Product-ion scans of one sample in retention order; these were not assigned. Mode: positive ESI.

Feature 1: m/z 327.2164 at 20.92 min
tall (> 30 %): 98.986,152.063,153.067,228.092
medium (10–30 %): 77.041,129.067,156.080,168.058,168.086,171.143,174.988,182.088,187.042,215.032,236.096,242.104,251.029,309.112

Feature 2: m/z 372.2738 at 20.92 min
tall (> 30 %): 73.049,251.966,266.993,268.001,282.048,356.069
medium (10–30 %): 150.050,248.993,249.993,250.968
short (≤ 10 %): 74.048,165.070,206.009,223.940,266.012,281.044,327.090,336.206

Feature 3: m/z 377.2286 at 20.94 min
tall (> 30 %): 323.200,341.203,359.224,377.232
medium (10–30 %): 149.014,245.115
short (≤ 10 %): 55.061,81.068,241.107,247.104

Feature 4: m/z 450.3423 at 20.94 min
tall (> 30 %): 219.096,261.232,279.239,319.237
medium (10–30 %): 69.080,72.085

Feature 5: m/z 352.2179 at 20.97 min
tall (> 30 %): 352.219
medium (10–30 %): 200.062,282.168
short (≤ 10 %): 72.085,167.040,202.122,279.230

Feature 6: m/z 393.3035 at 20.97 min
tall (> 30 %): 375.302,393.306
medium (10–30 %): 149.114,277.181,357.269
short (≤ 10 %): 148.098,149.026,149.102,150.019,150.032,151.029,163.120,177.141,189.140,203.147

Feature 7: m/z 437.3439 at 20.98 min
tall (> 30 %): 211.071
medium (10–30 %): 69.070,149.028

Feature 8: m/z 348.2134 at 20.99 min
tall (> 30 %): 348.210
medium (10–30 %): 61.034,98.981,271.061,330.202
short (≤ 10 %): 85.063,109.103,121.062,246.071,312.201

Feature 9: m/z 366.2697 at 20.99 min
tall (> 30 %): 91.055,342.983

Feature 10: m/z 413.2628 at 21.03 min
tall (> 30 %): 220.134,367.184,413.260
medium (10–30 %): 70.068,72.082,301.135
short (≤ 10 %): 120.078,121.062,248.133,349.181,367.151

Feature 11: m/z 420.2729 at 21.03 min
tall (> 30 %): 124.038,152.104,221.061,327.129,420.272
medium (10–30 %): 109.065,137.087,327.111,357.272
short (≤ 10 %): 85.104,95.088,149.022,165.083,321.240

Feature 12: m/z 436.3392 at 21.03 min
tall (> 30 %): 149.022,268.097
medium (10–30 %): 161.090

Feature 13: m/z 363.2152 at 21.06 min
tall (> 30 %): 247.148,327.203,345.210,363.210
medium (10–30 %): 123.047,217.058
short (≤ 10 %): 133.100

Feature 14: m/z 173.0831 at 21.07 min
tall (> 30 %): 76.022,90.900
medium (10–30 %): 55.935,69.043,131.931
short (≤ 10 %): 55.031,88.008,103.030

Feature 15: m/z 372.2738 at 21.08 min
tall (> 30 %): 73.048,251.964,266.993,267.998,356.066
medium (10–30 %): 74.053,192.003,248.986,249.989,266.012,282.051,340.054,355.088
short (≤ 10 %): 179.968,193.973,250.968,267.021,286.002

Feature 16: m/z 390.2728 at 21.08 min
tall (> 30 %): 357.067,372.241
medium (10–30 %): 95.051,127.074,135.116,162.091,268.981,281.051,355.249,372.260
short (≤ 10 %): 73.045,73.051,96.043,119.080,218.124,337.228,372.210

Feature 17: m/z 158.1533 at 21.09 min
tall (> 30 %): 60.989,72.988,83.929,98.978,143.071,158.152
medium (10–30 %): 57.074,72.938

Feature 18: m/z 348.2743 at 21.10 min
tall (> 30 %): 277.213,295.219,312.216
medium (10–30 %): 55.062,67.054,81.075,93.075,105.071,130.069,133.103,151.081,151.117,241.195
short (≤ 10 %): 69.072,95.085,97.071,97.103,123.083

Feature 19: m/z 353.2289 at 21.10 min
tall (> 30 %): 353.228
short (≤ 10 %): 81.069,137.091,209.073

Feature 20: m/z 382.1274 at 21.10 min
tall (> 30 %): 244.094,382.123
medium (10–30 %): 183.059,188.108,216.098
short (≤ 10 %): 79.058,95.051,134.049,134.056,135.045,153.065,160.118,194.084,215.086,239.080,295.195,354.138

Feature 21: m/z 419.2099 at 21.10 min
tall (> 30 %): 149.024
medium (10–30 %): 164.106,401.209
short (≤ 10 %): 71.089,135.116

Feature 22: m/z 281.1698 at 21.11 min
tall (> 30 %): 150.033,151.023
medium (10–30 %): 84.956,149.020,205.015,265.004
short (≤ 10 %): 55.059,181.050

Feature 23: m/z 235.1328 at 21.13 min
tall (> 30 %): 123.046,130.899,133.099,134.896,148.903,148.914,164.906,180.895,193.126,206.081,217.081
medium (10–30 %): 56.971,77.041
short (≤ 10 %): 98.978

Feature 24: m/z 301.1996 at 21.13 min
tall (> 30 %): 56.973,67.056,79.058,93.068,153.107,217.126
medium (10–30 %): 81.070

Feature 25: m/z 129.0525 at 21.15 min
tall (> 30 %): 55.936
medium (10–30 %): 70.940,71.930
short (≤ 10 %): 56.969,69.068,72.933,84.956

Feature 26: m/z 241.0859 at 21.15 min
tall (> 30 %): 152.063
medium (10–30 %): 56.968,128.060,141.071
short (≤ 10 %): 79.059,105.035,195.088

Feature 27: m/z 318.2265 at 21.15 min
tall (> 30 %): 211.133,216.100,265.183,272.167
medium (10–30 %): 81.074,157.108,159.073,160.109,172.861,237.173
short (≤ 10 %): 55.058,147.125,178.114,201.161,211.140

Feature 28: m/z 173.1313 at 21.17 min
tall (> 30 %): 90.905,131.926
medium (10–30 %): 76.021,90.974,103.030
short (≤ 10 %): 55.936,55.943,61.004,71.060,71.931,72.940,88.016,128.063,131.083

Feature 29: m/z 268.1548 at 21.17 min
tall (> 30 %): 122.093,132.079,150.090,167.871,168.100,250.157
medium (10–30 %): 55.058,107.073
short (≤ 10 %): 84.964,94.027,117.055

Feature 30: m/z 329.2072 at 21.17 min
tall (> 30 %): 72.083,98.985
medium (10–30 %): 55.062,80.975,86.097,105.074,107.084,132.102,170.109,183.118,184.129,257.191
short (≤ 10 %): 97.068,132.092,293.206

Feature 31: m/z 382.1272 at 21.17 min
tall (> 30 %): 244.096
medium (10–30 %): 216.099,354.129
short (≤ 10 %): 77.040,107.049,134.052,160.074,160.110,170.097,183.072,186.093,188.104,189.055,214.083,215.092,240.091

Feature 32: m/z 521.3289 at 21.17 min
tall (> 30 %): 323.252,521.325
medium (10–30 %): 107.086,311.253,408.240
short (≤ 10 %): 109.100,341.255

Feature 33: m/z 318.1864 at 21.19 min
tall (> 30 %): 216.109,272.164
medium (10–30 %): 119.091,159.081,161.097,186.097,188.112,190.046,216.085,230.112
short (≤ 10 %): 79.055,131.086,159.064,165.126,204.104,219.172,244.161

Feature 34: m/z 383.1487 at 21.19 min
tall (> 30 %): 148.043,227.026,244.096,244.112,245.084,245.104
medium (10–30 %): 110.057,383.151

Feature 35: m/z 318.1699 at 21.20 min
tall (> 30 %): 159.079,216.103,272.170
medium (10–30 %): 107.045,146.060,159.090,188.082,216.092,230.117,244.166,272.152,290.214
short (≤ 10 %): 188.113

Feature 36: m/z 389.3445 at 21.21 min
tall (> 30 %): 207.031,266.999,268.000,356.067
medium (10–30 %): 73.048,74.052,101.063,129.053,160.078,250.962,251.958,251.966,282.045,289.196,344.132
short (≤ 10 %): 84.966,252.001,266.978

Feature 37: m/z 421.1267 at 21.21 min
tall (> 30 %): 297.075,421.121
medium (10–30 %): 385.154
short (≤ 10 %): 196.074,375.188,391.079,391.098

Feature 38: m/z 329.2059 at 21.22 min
tall (> 30 %): 98.985,132.106
medium (10–30 %): 72.084,86.100,93.071,170.118,176.989,181.082,294.181
short (≤ 10 %): 57.073,72.079,80.972,86.091,105.066,119.085,209.111,240.090

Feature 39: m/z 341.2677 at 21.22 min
tall (> 30 %): 152.059,165.072,167.083,182.082,209.074,228.093,247.052
medium (10–30 %): 57.078,79.058,95.055,95.083,105.067,107.084,210.077,229.032,229.046,265.049,323.084

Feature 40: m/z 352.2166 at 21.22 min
tall (> 30 %): 352.215
medium (10–30 %): 334.243
short (≤ 10 %): 57.077,149.025,173.090,334.212

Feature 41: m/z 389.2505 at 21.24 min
tall (> 30 %): 266.995,268.003,356.071
medium (10–30 %): 73.053,153.017,169.014,201.053,207.031,223.066,251.964,269.058,281.045,353.171,371.157
short (≤ 10 %): 71.086,127.004,156.974,282.043

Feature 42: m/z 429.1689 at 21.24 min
tall (> 30 %): 371.209,388.181,393.183
medium (10–30 %): 365.177
short (≤ 10 %): 170.964,352.178

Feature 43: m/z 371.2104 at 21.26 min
tall (> 30 %): 250.966,266.997,335.188,355.068,371.205
medium (10–30 %): 73.048,223.099,248.990,281.049,353.200
short (≤ 10 %): 147.061,178.962,206.994,207.034,209.080,222.935,237.082,265.003

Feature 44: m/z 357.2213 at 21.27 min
tall (> 30 %): 87.047,115.035,195.048,196.056,249.126,252.968,303.201,339.218
medium (10–30 %): 55.056,105.074,109.101,113.980,161.094,175.117,251.071,321.210
short (≤ 10 %): 73.054

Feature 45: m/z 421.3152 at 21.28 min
tall (> 30 %): 375.192
medium (10–30 %): 297.066,297.075,349.162,385.169,421.313
short (≤ 10 %): 67.057,81.073,91.054

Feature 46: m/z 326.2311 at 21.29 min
tall (> 30 %): 167.060,195.057
medium (10–30 %): 79.051,93.070,140.051,185.067,280.125
short (≤ 10 %): 86.099,91.056,95.083,107.087,132.098,280.135

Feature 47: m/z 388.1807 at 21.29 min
tall (> 30 %): 250.966,266.998,355.075
medium (10–30 %): 73.049,129.052,149.043,222.935,248.983,281.059,355.060,388.176
short (≤ 10 %): 83.051,133.019,207.033,281.045,289.239,352.169,371.114

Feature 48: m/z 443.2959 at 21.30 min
tall (> 30 %): 443.293
medium (10–30 %): 383.258,383.282
short (≤ 10 %): 70.069,105.071

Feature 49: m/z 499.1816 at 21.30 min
tall (> 30 %): 236.073,306.124,324.136
medium (10–30 %): 167.057,195.054,352.132
short (≤ 10 %): 211.050,343.106

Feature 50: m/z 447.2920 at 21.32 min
tall (> 30 %): 109.101,149.022,149.031

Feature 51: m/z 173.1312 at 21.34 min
tall (> 30 %): 90.903
medium (10–30 %): 55.936,62.987,72.938,76.021,84.960
short (≤ 10 %): 56.971,71.059,88.024,129.066,131.931

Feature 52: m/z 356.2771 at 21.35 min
tall (> 30 %): 167.063,195.058,264.121,292.110,310.107,320.250,338.104
medium (10–30 %): 95.088,140.052,166.070,168.868,264.091,264.107,267.995

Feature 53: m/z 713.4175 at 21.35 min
tall (> 30 %): 263.140
medium (10–30 %): 338.210,713.409
short (≤ 10 %): 70.066,225.125,310.210,376.225,452.257,461.225,704.888

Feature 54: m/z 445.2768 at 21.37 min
tall (> 30 %): 73.046,99.086,141.123,147.063,215.090,277.207,277.231,295.220,340.997
medium (10–30 %): 72.086

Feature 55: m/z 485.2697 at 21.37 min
tall (> 30 %): 485.272
short (≤ 10 %): 353.235

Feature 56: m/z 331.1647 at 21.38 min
tall (> 30 %): 98.985,277.207,313.042,331.165
medium (10–30 %): 57.074,98.996,121.023,211.108,295.015,313.174
short (≤ 10 %): 80.980,93.068

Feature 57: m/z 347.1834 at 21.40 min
tall (> 30 %): 169.067,217.097,255.098,255.112,276.204,347.188
medium (10–30 %): 69.075,79.052,152.108

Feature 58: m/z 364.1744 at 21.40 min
tall (> 30 %): 225.046,255.093,255.107,269.091,329.133
medium (10–30 %): 195.077,197.052,216.058,269.076,287.133,329.156
short (≤ 10 %): 199.078,287.118

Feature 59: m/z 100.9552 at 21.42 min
tall (> 30 %): 55.937,59.052,59.932,72.937,80.061,100.958
medium (10–30 %): 56.970,57.941
short (≤ 10 %): 54.047,56.965,71.935

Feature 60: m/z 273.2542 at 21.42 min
tall (> 30 %): 55.941,84.959,86.097,128.968,129.071,131.080,140.916,160.902
medium (10–30 %): 91.054,95.078

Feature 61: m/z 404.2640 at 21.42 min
tall (> 30 %): 251.173,261.035,267.181,291.202,304.230,333.206,351.208,363.106
medium (10–30 %): 72.083,93.074,119.089,123.079,125.097,217.058,304.182,322.208,340.210,351.234

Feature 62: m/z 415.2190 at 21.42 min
tall (> 30 %): 302.130,377.234,415.218
medium (10–30 %): 154.091,189.053,351.191,369.179,369.206,398.235
short (≤ 10 %): 93.072,109.106,121.060,145.061,238.085,251.105,397.310

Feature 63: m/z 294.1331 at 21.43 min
tall (> 30 %): 77.040,79.056,135.035,135.046
short (≤ 10 %): 107.047

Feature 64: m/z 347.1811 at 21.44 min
tall (> 30 %): 347.179
medium (10–30 %): 329.122,329.223
short (≤ 10 %): 179.108

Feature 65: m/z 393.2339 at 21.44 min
tall (> 30 %): 234.151
medium (10–30 %): 86.095,151.028
short (≤ 10 %): 86.101,131.082,149.029,150.025,211.032,262.143,321.201,321.214,339.210

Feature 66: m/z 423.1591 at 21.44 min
tall (> 30 %): 349.151,351.167,387.178,423.163
medium (10–30 %): 239.036,255.084,321.133,333.158,369.170,405.222
short (≤ 10 %): 90.090,223.049,257.043,333.130,349.168,369.150,369.179,377.230

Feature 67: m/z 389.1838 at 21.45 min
tall (> 30 %): 256.164,266.994,267.995,356.068
medium (10–30 %): 73.047,74.051,156.984,173.016,207.039,251.943,270.874,281.056,369.148,369.161,371.160,371.179,371.210
short (≤ 10 %): 200.109

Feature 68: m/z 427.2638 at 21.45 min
tall (> 30 %): 157.985,227.029,228.041,286.088,368.175,371.158,386.165
medium (10–30 %): 79.059,154.003,156.989,228.053,257.045
short (≤ 10 %): 72.936,182.033,200.045

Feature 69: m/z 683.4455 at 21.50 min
tall (> 30 %): 351.213,355.246
medium (10–30 %): 371.214
short (≤ 10 %): 279.235,323.201,324.245,333.196,351.140,357.254,373.230,619.161,665.285,665.314,683.444

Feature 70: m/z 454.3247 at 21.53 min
tall (> 30 %): 210.117,267.136,308.064,311.127,331.157,408.145,413.260,436.257
medium (10–30 %): 153.027,154.082,173.128,182.117,224.084,226.064,249.114
short (≤ 10 %): 225.168,250.030,307.256

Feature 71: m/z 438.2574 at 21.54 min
tall (> 30 %): 70.068,213.126,323.193
medium (10–30 %): 86.101,198.148
short (≤ 10 %): 116.074,323.217

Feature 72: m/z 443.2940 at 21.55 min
tall (> 30 %): 383.278,425.224
medium (10–30 %): 124.989

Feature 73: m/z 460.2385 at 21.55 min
tall (> 30 %): 460.243
medium (10–30 %): 256.177,363.192
short (≤ 10 %): 70.071,86.096,235.099,235.110,247.104,266.138,284.165,363.172,371.214

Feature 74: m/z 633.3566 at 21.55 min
tall (> 30 %): 489.256
short (≤ 10 %): 183.150

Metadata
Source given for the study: vinegar
Instrument: Agilent 5977B,  TripleTOF5600
Material: commercial vinegar
Project: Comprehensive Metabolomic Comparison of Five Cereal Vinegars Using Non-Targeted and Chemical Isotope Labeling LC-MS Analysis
